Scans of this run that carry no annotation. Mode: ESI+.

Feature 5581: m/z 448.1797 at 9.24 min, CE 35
mz,intensity
107.367,17
147.339,21
147.348,28
147.358,33
147.366,30
147.376,22
173.456,33
173.464,34
334.943,19
448.180,100

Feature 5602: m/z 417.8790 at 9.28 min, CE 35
mz,intensity
65.002,16
90.976,100
107.067,19
144.024,18
219.817,17

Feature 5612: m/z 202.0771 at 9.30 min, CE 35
mz,intensity
102.091,4
146.950,3
163.932,3
202.077,100

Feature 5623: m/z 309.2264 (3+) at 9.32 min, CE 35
mz,intensity
160.132,61
173.461,100
215.639,40
258.021,43
298.709,39
364.508,38
388.418,38
861.325,49
876.582,54
911.976,43

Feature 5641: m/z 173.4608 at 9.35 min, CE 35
mz,intensity
97.011,100
101.127,90
141.960,93
143.899,89
167.158,92

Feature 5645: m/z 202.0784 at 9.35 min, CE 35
mz,intensity
77.887,3
91.089,3
202.077,100

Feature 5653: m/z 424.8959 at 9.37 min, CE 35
mz,intensity
85.986,37
90.976,100
112.965,43
220.934,74
262.110,40
288.921,68
293.162,42

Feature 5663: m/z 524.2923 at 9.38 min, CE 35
mz,intensity
70.065,19
133.085,14
210.178,14
253.947,15
304.135,14
423.936,15
448.283,15
460.068,13
524.292,100

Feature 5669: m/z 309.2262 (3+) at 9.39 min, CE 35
mz,intensity
151.762,14
152.132,17
154.593,13
163.436,12
170.919,14
173.459,100
177.794,15
211.572,14
237.866,18
246.224,15

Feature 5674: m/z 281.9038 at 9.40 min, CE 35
mz,intensity
69.079,15
87.044,21
90.976,100
104.889,16
181.907,16
212.167,18

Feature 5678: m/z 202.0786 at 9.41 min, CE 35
mz,intensity
113.962,3
117.025,4
124.932,4
154.090,3
202.077,100

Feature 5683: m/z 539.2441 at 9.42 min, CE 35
mz,intensity
134.176,35
159.174,38
169.986,48
250.205,39
296.123,100
300.017,43
341.181,36
364.684,40
367.161,88
424.182,47

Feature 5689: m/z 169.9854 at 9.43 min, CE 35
mz,intensity
56.443,8
61.648,7
75.331,7
77.445,7
92.792,7
100.322,8
111.695,8
116.526,7
124.568,8
169.985,100

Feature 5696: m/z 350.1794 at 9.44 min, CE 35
mz,intensity
70.024,6
90.976,22
150.190,8
151.096,9
240.859,8
268.206,8
335.010,7
350.179,100

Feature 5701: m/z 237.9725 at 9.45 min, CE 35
mz,intensity
64.559,4
84.163,4
88.555,4
89.056,4
102.263,4
107.696,4
115.565,4
169.985,100
173.459,9
224.436,5

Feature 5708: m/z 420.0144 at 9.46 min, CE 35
mz,intensity
149.023,2
169.985,100
295.000,4

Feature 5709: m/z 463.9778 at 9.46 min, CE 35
mz,intensity
85.999,3
89.060,3
140.001,3
169.985,100
316.981,42
327.679,3
359.095,3
463.978,6

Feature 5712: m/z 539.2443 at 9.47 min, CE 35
mz,intensity
122.036,51
122.943,47
126.054,68
169.985,100
176.946,47
180.092,45
244.129,80
296.123,94
367.159,57
419.489,51

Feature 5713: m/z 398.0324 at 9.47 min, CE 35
mz,intensity
66.068,2
148.003,100
273.705,2
293.905,2
370.866,2

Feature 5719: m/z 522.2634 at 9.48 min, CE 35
mz,intensity
148.003,9
169.985,20
316.982,7
350.181,5
366.177,6
443.202,5
463.978,5
478.237,9
518.845,5
522.263,100

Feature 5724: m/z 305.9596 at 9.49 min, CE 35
mz,intensity
140.050,2
169.985,100
171.137,3
219.174,6
237.973,3

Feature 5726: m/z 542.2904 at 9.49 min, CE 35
mz,intensity
74.997,28
97.918,27
169.133,34
228.133,31
254.149,52
542.289,100

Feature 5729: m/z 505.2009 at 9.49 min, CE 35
mz,intensity
75.926,6
89.059,10
133.086,9
161.978,9
169.985,10
262.823,7
307.137,12
349.346,6
421.658,7
505.201,100

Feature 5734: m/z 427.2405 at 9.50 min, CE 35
mz,intensity
66.927,12
70.065,33
120.985,11
129.998,14
157.108,14
265.315,13
300.694,12
319.317,14
401.340,13
427.240,100

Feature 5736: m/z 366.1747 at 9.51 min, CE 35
mz,intensity
82.015,17
105.078,19
197.228,17
207.053,14
255.096,15
281.926,16
340.968,17
366.174,100

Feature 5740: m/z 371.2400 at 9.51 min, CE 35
mz,intensity
76.043,80
185.128,100
200.106,94
227.128,94

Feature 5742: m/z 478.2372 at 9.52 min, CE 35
mz,intensity
82.075,20
129.968,23
137.091,22
147.187,19
156.955,22
169.985,100
174.171,25
355.734,24
478.236,90

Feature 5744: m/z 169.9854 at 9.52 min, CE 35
mz,intensity
50.559,44
53.617,33
68.763,34
78.315,37
85.761,35
87.669,36
96.205,33
169.985,100

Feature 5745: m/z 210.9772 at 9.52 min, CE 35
mz,intensity
53.136,5
56.487,5
90.976,100
91.765,5
114.266,5
157.782,5
163.724,5
168.783,5
173.463,18
199.331,5

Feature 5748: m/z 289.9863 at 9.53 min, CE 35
mz,intensity
80.991,14
110.104,16
113.878,14
143.819,17
146.044,15
164.961,16
166.096,16
169.985,100

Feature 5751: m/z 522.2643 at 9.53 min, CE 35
mz,intensity
73.101,26
90.976,40
99.912,24
132.891,32
189.788,28
214.935,28
303.897,29
522.265,100

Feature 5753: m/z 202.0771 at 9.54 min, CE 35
mz,intensity
70.065,3
94.065,3
102.091,3
141.083,4
202.077,100

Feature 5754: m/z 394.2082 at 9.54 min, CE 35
mz,intensity
70.065,40
74.083,38
89.059,48
116.060,45
118.058,40
127.086,100
133.085,57
236.007,37
248.149,39
394.210,72

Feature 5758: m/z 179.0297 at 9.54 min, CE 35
mz,intensity
70.097,19
73.028,39
75.002,100
136.021,46
177.025,27

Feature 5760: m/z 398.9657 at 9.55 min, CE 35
mz,intensity
90.976,100
145.170,13
158.963,20
185.041,14
210.977,31
217.105,14
226.950,30
237.155,19
264.279,16
291.337,14

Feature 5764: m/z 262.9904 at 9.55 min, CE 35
mz,intensity
90.976,100
125.089,10
160.114,9
168.209,10

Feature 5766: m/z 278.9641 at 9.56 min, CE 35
mz,intensity
59.049,4
81.069,4
87.044,6
90.976,24
95.049,5
149.023,21
158.963,5
173.050,12
201.046,16
219.056,100

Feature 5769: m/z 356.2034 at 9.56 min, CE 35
mz,intensity
70.065,42
90.058,36
222.169,46
288.812,38
356.203,100

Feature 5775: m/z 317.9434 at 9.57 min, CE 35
mz,intensity
91.029,82
124.962,91
206.190,98
249.956,95
255.225,81
272.249,100

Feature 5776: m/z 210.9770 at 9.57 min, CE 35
mz,intensity
54.003,6
63.043,5
74.923,5
90.976,100
105.033,6
113.865,6
118.129,5
162.861,6
169.016,5

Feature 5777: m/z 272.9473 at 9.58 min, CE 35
mz,intensity
64.977,18
70.065,24
90.976,100
105.043,17
106.135,16
220.934,20
239.075,18

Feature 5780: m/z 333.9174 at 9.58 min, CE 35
mz,intensity
77.790,30
82.615,33
90.976,95
139.045,24
153.351,25
173.464,100

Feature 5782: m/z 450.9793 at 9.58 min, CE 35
mz,intensity
71.917,26
90.016,30
90.976,100
164.057,31
226.951,49
317.371,28

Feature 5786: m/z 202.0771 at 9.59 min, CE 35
mz,intensity
90.893,3
147.184,3
195.769,3
202.077,100

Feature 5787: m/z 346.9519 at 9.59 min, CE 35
mz,intensity
75.026,11
90.976,100
93.036,15
145.887,9
158.963,15
303.232,9
304.230,12

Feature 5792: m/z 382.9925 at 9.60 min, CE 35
mz,intensity
90.976,100
97.028,61
98.125,67
126.834,67

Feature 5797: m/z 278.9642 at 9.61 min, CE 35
mz,intensity
90.976,12
96.002,4
97.983,4
100.879,4
149.023,26
173.050,8
201.045,10
219.056,100
267.793,4

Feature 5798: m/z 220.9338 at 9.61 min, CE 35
mz,intensity
53.679,19
54.417,23
64.952,19
83.230,20
90.976,100
118.751,18
121.810,20
145.744,20
173.459,69
175.872,26

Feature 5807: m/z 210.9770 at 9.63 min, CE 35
mz,intensity
59.043,29
75.910,33
90.976,100
93.070,31
168.155,47

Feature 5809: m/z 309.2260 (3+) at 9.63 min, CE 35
mz,intensity
98.476,21
160.132,25
161.842,25
173.455,57
173.464,100
178.975,26
184.334,26
184.640,25
216.495,26
312.279,29

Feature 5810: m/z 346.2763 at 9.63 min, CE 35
mz,intensity
75.026,61
90.976,28
93.036,100
117.073,31
129.939,25
160.147,24
196.202,22
235.039,22
251.947,24
304.229,93

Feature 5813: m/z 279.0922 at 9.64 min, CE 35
mz,intensity
60.935,100
67.968,75
108.015,67
253.863,78
263.962,75
266.289,82

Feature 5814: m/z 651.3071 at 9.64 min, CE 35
mz,intensity
128.842,87
139.117,85
239.821,84
272.102,82
276.734,83
392.918,80
406.686,88
453.245,100
610.610,90
625.724,89

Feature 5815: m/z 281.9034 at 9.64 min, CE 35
mz,intensity
60.977,21
70.950,19
76.034,20
90.976,100
134.137,19
140.123,19
217.917,21
227.938,19
243.094,21
275.863,20

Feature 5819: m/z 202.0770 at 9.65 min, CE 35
mz,intensity
63.821,4
72.668,4
76.012,4
83.633,4
88.637,4
130.365,4
137.400,4
173.456,10
173.465,12
202.077,100

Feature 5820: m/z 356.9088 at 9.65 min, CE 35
mz,intensity
77.963,25
85.961,24
88.953,24
90.976,100
145.047,24
220.934,74
288.921,43

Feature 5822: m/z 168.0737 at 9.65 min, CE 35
mz,intensity
84.959,100
89.993,58
119.137,51
127.162,57

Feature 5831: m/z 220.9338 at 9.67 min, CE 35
mz,intensity
83.005,30
90.976,100
106.864,29
208.049,28

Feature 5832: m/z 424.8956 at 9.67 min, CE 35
mz,intensity
89.059,47
90.976,87
220.934,100
232.225,35
274.848,33
284.782,41
288.922,71
422.962,33

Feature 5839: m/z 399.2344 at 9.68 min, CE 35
mz,intensity
70.065,74
86.060,28
98.060,42
129.102,54
156.142,25
183.076,35
223.006,27
286.139,42
298.816,33
399.233,100

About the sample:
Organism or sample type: Homo sapiens
MS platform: Obitrap ID-X Tribrid
Clinical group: deceased body donor
Material: tibial bone
Time: 2-10 days (fresh, pre-placement)
Decomposition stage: Fresh
Method: HILIC, positive ESI, metabolomics
Dataset: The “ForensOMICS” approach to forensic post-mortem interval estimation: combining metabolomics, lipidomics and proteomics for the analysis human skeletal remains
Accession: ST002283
